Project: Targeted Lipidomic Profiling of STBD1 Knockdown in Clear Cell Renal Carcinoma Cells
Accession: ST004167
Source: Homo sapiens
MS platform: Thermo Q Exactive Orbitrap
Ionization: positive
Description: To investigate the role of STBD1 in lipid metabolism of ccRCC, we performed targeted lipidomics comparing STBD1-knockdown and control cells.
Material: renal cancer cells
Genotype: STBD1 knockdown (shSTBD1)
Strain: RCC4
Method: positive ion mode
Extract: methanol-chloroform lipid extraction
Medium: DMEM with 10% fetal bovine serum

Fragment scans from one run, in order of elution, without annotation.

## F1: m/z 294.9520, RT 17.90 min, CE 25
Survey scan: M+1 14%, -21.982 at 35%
131.8271[17%] 133.1009[17%] 218.0090[22%] 277.2159[23%] 294.9525[100%]

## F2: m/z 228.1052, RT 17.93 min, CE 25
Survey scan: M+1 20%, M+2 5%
81.0707[3%] 83.0861[3%] 95.0861[5%] 106.0657[3%] 109.1013[4%] 133.1004[2%] 137.0960[2%] 175.1479[5%] 186.0580[6%] 193.1584[2%] 228.1051[100%]

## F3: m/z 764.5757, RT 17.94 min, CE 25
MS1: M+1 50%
102.1283[100%]

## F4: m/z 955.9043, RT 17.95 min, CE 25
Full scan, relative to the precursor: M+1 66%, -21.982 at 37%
85.1020[3%] 603.6375[2%] 795.3276[2%] 955.9024[100%]

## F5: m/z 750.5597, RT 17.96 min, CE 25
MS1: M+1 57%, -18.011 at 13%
88.1127[100%] 90.9863[3%] 101.9850[3%] 213.7930[3%] 310.3077[3%] 644.8394[3%]

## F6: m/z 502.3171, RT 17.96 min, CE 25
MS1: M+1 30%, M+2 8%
77.7243[9%] 82.5165[9%] 86.2906[8%] 88.1127[100%] 164.5761[8%]

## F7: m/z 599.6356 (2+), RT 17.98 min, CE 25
90.1112[1%] 97.4809[7%] 98.0428[1%] 99.9206[1%] 107.9495[1%] 110.9412[1%] 115.1085[1%] 134.2071[1%] 163.0189[1%] 169.6056[1%] 229.9717[1%] 332.5261[1%] 338.8402[4%] 371.5541[1%] 522.5970[5%] 523.6039[1%] 548.6150[4%] 599.6351[100%] 656.2656[1%] 855.5286[1%] 908.8483[1%]

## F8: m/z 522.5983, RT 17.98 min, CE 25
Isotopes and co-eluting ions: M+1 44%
81.0501[1%] 111.0639[1%] 184.0737[2%] 413.9167[2%] 522.5979[100%]

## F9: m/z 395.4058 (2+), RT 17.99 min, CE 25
85.7225[6%] 97.4793[31%] 97.4861[16%] 104.4404[6%] 141.5559[6%] 151.5016[6%] 206.5925[6%] 229.7158[7%] 327.4522[6%] 337.8508[8%] 386.8932[100%] 387.3930[26%] 395.4061[86%] 451.7595[6%] 732.7443[8%]

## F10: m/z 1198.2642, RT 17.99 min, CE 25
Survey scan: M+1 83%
131.1388[2%] 548.6134[100%] 578.8992[3%] 578.9753[2%] 1180.2535[27%] 1198.2716[18%]

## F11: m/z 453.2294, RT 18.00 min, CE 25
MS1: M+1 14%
102.1283[100%]

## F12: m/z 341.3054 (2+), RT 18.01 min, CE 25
85.8633[40%] 95.0862[73%] 97.4812[79%] 98.1403[42%] 266.2238[44%] 299.2599[81%] 307.4380[47%] 341.3052[100%] 343.2790[50%] 350.1180[39%] 388.7625[46%] 496.3759[44%]

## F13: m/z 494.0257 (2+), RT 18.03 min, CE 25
82.9815[7%] 97.4818[16%] 139.1355[7%] 141.1025[17%] 145.9141[8%] 152.5500[7%] 207.1088[8%] 234.1881[7%] 282.3161[100%] 283.3193[13%] 312.5846[8%] 327.3739[27%] 331.8497[11%] 353.3710[12%] 456.9774[12%] 472.5050[82%] 473.0062[27%] 485.5120[23%] 494.0188[16%] 565.6392[17%] 586.4114[8%] 660.6682[14%] 687.7164[10%] 703.6138[8%] 705.7345[45%] 787.9311[8%]

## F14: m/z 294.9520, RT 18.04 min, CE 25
90.9771[23%] 129.8430[18%] 135.1165[20%] 277.2154[30%] 294.9524[100%]

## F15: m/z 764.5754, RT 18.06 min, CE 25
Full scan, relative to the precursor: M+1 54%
102.1283[100%]

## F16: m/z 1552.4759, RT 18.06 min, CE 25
87.6370[9%] 97.4797[26%] 140.9700[9%] 158.7916[11%] 184.2277[9%] 227.7531[9%] 240.2840[10%] 261.4739[10%] 419.3855[24%] 420.3893[10%] 551.8286[10%] 787.7288[100%] 788.7318[100%]

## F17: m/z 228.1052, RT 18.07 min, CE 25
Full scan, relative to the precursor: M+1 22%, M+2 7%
81.0704[2%] 83.0862[3%] 95.0860[5%] 97.1015[2%] 106.0657[2%] 109.1014[4%] 114.0962[1%] 133.1008[2%] 175.1483[5%] 186.0580[5%] 193.1597[2%] 228.1051[100%]

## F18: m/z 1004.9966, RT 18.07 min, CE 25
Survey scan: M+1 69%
85.1021[100%] 95.0860[38%] 157.8562[37%] 462.1476[42%] 609.1317[49%] 731.7272[68%] 801.1861[40%] 920.6594[39%]

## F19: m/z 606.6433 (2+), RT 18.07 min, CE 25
97.4815[12%] 124.4784[11%] 367.4338[10%] 392.3839[9%] 442.1952[9%] 495.2639[11%] 551.3329[11%] 578.7332[41%] 606.6425[100%] 668.1608[10%]

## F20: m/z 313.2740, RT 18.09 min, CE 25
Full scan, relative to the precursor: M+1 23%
81.0706[38%] 85.0652[22%] 95.0860[41%] 97.1017[22%] 109.1018[37%] 146.0303[20%] 209.2242[19%] 225.2189[21%] 271.2274[40%] 313.2733[100%]

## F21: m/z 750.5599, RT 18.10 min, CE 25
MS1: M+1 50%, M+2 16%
88.1128[100%] 97.4833[8%] 149.6859[3%] 157.4886[3%] 236.3156[3%] 258.5937[3%] 291.3897[3%]

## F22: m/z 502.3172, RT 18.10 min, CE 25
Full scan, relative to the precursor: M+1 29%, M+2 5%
86.0664[10%] 88.1127[100%] 123.0251[9%] 182.1260[10%] 218.0664[11%] 218.2771[10%] 291.2296[10%] 495.8351[13%]

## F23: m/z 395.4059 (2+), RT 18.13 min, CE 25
97.4807[7%] 137.4851[8%] 140.9452[8%] 252.4500[8%] 262.9225[8%] 284.0282[7%] 338.3505[7%] 356.1837[7%] 357.7507[7%] 386.8929[67%] 387.3939[19%] 395.4061[100%] 696.6181[8%]

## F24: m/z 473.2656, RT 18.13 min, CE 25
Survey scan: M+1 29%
92.1131[71%] 94.4750[69%] 97.4806[100%] 471.3340[76%]

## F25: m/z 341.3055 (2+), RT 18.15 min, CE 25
78.7529[25%] 95.0861[49%] 97.4812[100%] 97.4868[24%] 106.2717[23%] 113.7258[28%] 131.2544[25%] 141.0910[23%] 153.8876[26%] 249.2649[28%] 299.2581[37%] 302.2587[26%] 341.3078[53%] 473.1028[26%]

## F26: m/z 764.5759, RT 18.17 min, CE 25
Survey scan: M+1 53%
102.1283[100%]

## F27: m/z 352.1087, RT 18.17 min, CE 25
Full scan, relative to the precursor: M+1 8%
102.1283[100%] 142.1126[4%] 254.8154[4%]

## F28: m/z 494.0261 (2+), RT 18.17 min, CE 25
78.3954[7%] 97.4816[19%] 141.1030[15%] 184.1447[14%] 224.0591[7%] 232.3566[8%] 282.3156[100%] 327.3749[22%] 331.8503[18%] 351.4370[9%] 353.3693[25%] 472.5047[80%] 473.0059[24%] 476.9795[11%] 485.5071[12%] 494.0226[11%] 522.6021[12%] 546.6929[8%] 553.1993[8%] 565.6403[22%] 660.6760[12%] 661.6826[10%] 687.7135[11%] 694.6179[10%] 705.7333[47%] 945.9463[10%]

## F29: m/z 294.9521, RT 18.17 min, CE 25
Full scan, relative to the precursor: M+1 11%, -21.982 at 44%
123.0613[18%] 132.1100[18%] 133.0648[18%] 194.1415[24%] 236.2720[18%] 277.2162[36%] 294.9510[100%]

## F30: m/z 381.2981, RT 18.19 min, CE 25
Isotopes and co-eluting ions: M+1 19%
86.2043[28%] 97.4816[35%] 123.3479[24%] 128.6005[23%] 132.8010[25%] 381.2993[100%]

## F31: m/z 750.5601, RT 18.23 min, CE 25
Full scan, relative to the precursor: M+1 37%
77.9458[3%] 88.1128[100%] 100.0060[3%] 426.7064[4%] 583.0060[3%] 711.1567[4%]

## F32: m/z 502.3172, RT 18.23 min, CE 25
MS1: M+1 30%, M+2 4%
88.1129[100%] 97.4798[19%] 443.8920[9%] 462.1432[8%]

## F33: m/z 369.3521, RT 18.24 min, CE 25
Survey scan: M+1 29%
81.0710[36%] 95.0859[44%] 113.1040[32%] 134.9152[26%] 135.1170[31%] 264.8583[30%] 311.1244[40%] 369.3511[100%]

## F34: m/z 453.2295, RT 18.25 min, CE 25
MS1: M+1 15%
102.1283[100%]

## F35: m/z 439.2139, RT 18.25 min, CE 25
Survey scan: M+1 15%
88.1127[37%] 102.1283[100%] 239.1506[4%] 320.1585[3%]

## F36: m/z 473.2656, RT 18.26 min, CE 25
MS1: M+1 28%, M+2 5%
179.1880[93%] 195.9868[92%] 221.0621[89%] 238.1082[96%] 269.1765[100%] 413.9888[96%]

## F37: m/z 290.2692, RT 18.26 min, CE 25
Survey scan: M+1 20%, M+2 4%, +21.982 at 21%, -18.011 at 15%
101.1241[3%] 102.8590[3%] 114.1487[3%] 118.0865[3%] 146.0491[4%] 242.2462[9%] 290.2678[100%]

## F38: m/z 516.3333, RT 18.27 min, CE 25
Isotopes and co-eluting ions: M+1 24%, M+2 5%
97.4835[30%] 102.1282[100%] 180.6067[15%] 228.1349[15%]

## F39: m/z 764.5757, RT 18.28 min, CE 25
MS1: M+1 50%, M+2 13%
102.1283[100%]

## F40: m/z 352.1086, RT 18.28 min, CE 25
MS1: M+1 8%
102.1283[100%] 108.0035[4%] 123.0963[4%] 190.0044[4%]
